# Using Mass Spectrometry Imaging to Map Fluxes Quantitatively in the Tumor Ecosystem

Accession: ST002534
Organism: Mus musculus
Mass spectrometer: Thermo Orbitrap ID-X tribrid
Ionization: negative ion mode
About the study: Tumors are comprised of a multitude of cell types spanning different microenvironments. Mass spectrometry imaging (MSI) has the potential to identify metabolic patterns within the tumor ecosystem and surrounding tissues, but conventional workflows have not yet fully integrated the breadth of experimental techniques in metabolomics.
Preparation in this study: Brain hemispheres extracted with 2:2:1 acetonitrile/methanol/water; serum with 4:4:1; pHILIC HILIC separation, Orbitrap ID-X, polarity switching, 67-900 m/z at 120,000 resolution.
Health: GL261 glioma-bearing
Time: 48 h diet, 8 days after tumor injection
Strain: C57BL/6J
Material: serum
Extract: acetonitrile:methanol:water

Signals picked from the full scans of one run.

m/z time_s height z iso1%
174.953 582 2.2e4 - -
332.337 582 4.2e3 - -
288.902 584 3.1e4 - -
114.933 584 1.9e4 - -
112.940 584 4.8e3 - -
80.966 584 3.2e3 - -
254.984 587 6.9e3 - -
261.004 587 5.5e3 - -
678.833 587 3.8e3 - -
96.970 587 3.5e3 - -
254.982 589 9.7e3 - -
261.002 589 5.3e3 - -
269.251 591 3.2e3 - -
94.991 591 3.0e3 - -
156.950 593 2.2e4 - -
317.860 593 1.2e4 - -
93.010 593 3.9e3 - -
194.908 593 3.0e3 - -
350.935 596 6.4e3 - -
121.030 596 3.4e3 - -
174.953 598 2.3e4 - -
284.270 598 1.0e4 1 16
372.892 600 7.2e3 - -
648.823 600 5.9e3 - -
328.340 600 5.4e3 2 51
415.822 600 4.8e3 - -
255.226 600 4.5e3 - -
327.841 602 4.0e4 1 9
156.951 602 2.0e4 - -
78.960 602 1.3e4 - -
174.964 602 8.7e3 - -
336.845 602 6.8e3 2 21
156.953 602 6.8e3 - -
205.162 602 2.9e3 - -
121.029 605 4.3e3 - -
83.025 607 7.6e3 - -
350.910 607 6.6e3 - -
80.965 607 4.2e3 - -
327.341 607 3.8e3 - -
647.841 607 2.8e3 - -
